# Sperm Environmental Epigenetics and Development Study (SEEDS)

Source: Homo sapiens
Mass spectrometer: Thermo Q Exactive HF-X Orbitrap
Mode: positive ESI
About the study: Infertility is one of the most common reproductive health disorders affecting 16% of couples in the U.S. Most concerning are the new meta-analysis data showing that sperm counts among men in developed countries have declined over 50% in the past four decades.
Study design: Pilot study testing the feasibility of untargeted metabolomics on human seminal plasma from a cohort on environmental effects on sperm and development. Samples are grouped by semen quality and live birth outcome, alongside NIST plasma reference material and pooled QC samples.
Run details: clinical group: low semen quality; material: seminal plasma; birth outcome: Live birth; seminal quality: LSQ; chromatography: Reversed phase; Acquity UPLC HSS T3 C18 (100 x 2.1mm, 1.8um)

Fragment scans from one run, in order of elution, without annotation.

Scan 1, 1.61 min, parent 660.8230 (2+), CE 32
mz | Relative
105.0665 | 0.22
129.1020 | 0.33
136.0766 | 0.09
216.0994 | 0.09
299.9659 | 0.09
302.7695 | 0.13
433.0051 | 0.15
614.0651 | 0.13
652.3105 | 0.10
660.8179 | 1.00

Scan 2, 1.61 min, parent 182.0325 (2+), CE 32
mz | Relative
91.0542 | 0.04
119.0492 | 0.18
123.0441 | 0.33
136.0758 | 1.00
147.0441 | 0.19
165.0547 | 0.51

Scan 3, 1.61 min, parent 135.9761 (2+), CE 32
mz | Relative
91.0544 | 1.00
118.0652 | 0.07
119.0492 | 0.81

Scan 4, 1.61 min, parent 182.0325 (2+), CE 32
mz | Relative
119.0493 | 0.17
123.0443 | 0.30
136.0759 | 1.00
147.0442 | 0.18
165.0549 | 0.54

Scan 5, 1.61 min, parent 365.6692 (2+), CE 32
mz | Relative
70.0293 | 0.11
70.0652 | 1.00
87.0554 | 0.44
88.0395 | 0.20
98.0236 | 0.13
112.0875 | 0.09
116.0707 | 0.65
138.0555 | 0.07
167.0461 | 0.05
184.0701 | 0.12
195.0413 | 0.06
196.0607 | 0.06
212.0672 | 0.08
229.0946 | 0.08
254.0114 | 0.10
255.1111 | 0.08
291.1087 | 0.05
308.1362 | 0.05
318.6244 | 0.07
327.1369 | 0.06
339.6284 | 0.10
348.1407 | 0.14
386.2170 | 0.10
466.1638 | 0.05
501.2420 | 0.20
581.2056 | 0.09
598.2346 | 0.06
615.2679 | 0.09

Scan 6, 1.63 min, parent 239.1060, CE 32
mz | Relative
98.0214 | 0.09
131.1181 | 0.05
142.0476 | 0.41
195.0742 | 0.65
239.1025 | 1.00

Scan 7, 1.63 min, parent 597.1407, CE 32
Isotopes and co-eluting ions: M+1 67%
mz | Relative
55.9347 | 0.39
71.9294 | 0.23
72.9367 | 0.13
80.0502 | 0.12
110.0718 | 0.41
114.9713 | 0.15
129.1017 | 0.10
132.0448 | 0.15
136.0757 | 0.20
179.9820 | 0.11
182.0819 | 0.12
192.0087 | 0.15
238.0184 | 0.21
254.0112 | 0.29
309.0197 | 0.15
326.0725 | 0.84
342.0160 | 0.34
372.0756 | 0.51
392.1690 | 0.09
399.0635 | 0.13
411.0867 | 0.13
417.0750 | 1.00
545.8356 | 0.10

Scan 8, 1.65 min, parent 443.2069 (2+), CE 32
mz | Relative
70.0652 | 0.30
72.0806 | 0.05
84.0443 | 0.08
102.0551 | 0.09
110.0714 | 0.89
136.0760 | 0.11
165.0545 | 0.12
182.0811 | 0.26
183.1133 | 0.12
201.1235 | 0.08
225.0988 | 0.06
226.0697 | 0.08
241.1297 | 0.05
244.0815 | 0.39
262.0920 | 0.67
367.6869 | 0.13
368.1871 | 0.07
376.6910 | 0.18
385.2206 | 0.05
390.6860 | 0.17
391.1860 | 0.05
425.1983 | 0.07
434.2014 | 0.32
434.6984 | 0.12
443.2070 | 1.00
486.2686 | 0.05
615.3051 | 0.07
643.3128 | 0.13

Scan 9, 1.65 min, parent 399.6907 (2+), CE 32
mz | Relative
70.0650 | 0.07
72.0807 | 0.09
83.0605 | 0.04
84.0443 | 0.13
102.0552 | 0.14
110.0714 | 0.75
112.0870 | 0.07
138.0911 | 0.04
156.0770 | 0.49
156.1037 | 0.04
183.1144 | 0.16
201.1234 | 0.08
211.1094 | 0.05
241.1299 | 0.06
267.1080 | 0.04
285.1266 | 0.03
335.1662 | 0.10
335.6689 | 0.03
367.2061 | 0.04
367.6822 | 0.07
385.2181 | 0.04
390.6873 | 0.33
391.1844 | 0.11
399.6903 | 1.00
486.2670 | 0.04
514.2646 | 0.05
615.3210 | 0.05
643.3039 | 0.05

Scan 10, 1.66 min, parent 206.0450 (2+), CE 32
mz | Relative
72.9372 | 0.08
84.0445 | 1.00
90.9469 | 0.08
102.0547 | 0.24
116.0535 | 0.29
127.9559 | 0.20
130.0866 | 0.10
132.9587 | 0.08
140.0015 | 0.11
142.0153 | 0.08
145.9667 | 0.29
147.5421 | 0.15
158.0127 | 0.08
159.9466 | 0.14
163.9766 | 0.10
177.9555 | 0.39
183.5348 | 0.29
185.0237 | 0.09
191.9718 | 0.35
192.5405 | 0.16
193.0299 | 0.17
203.0338 | 0.22
206.0486 | 0.11
211.0398 | 0.24
229.0484 | 0.08
255.0281 | 0.07
256.0615 | 0.07
283.0231 | 0.11

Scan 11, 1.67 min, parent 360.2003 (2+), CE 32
mz | Relative
60.0444 | 0.04
84.0809 | 1.00
85.0842 | 0.04
86.0966 | 0.43
101.1071 | 0.05
106.0501 | 0.17
129.1024 | 0.65
198.1245 | 0.06
226.1188 | 0.10
240.1333 | 0.04
244.1300 | 0.13
285.1701 | 0.07
293.6795 | 0.07
299.1647 | 0.07
307.6811 | 0.06
337.1518 | 0.05
351.6884 | 0.24
352.1855 | 0.07
355.1595 | 0.07
360.2007 | 0.59
373.1737 | 0.08
462.2541 | 0.05
468.2443 | 0.05
501.2669 | 0.04

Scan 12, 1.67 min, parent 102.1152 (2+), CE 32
mz | Relative
56.0498 | 0.18
57.0339 | 0.05
57.0577 | 0.10
58.0653 | 0.18
60.0447 | 0.34
71.0731 | 0.50
71.9521 | 0.11
72.0808 | 0.22
74.0604 | 0.05
84.0448 | 0.06
84.0806 | 0.08
84.9598 | 1.00
85.0285 | 0.39
85.0888 | 0.21
87.0679 | 0.10
112.1123 | 0.16
134.0967 | 0.37
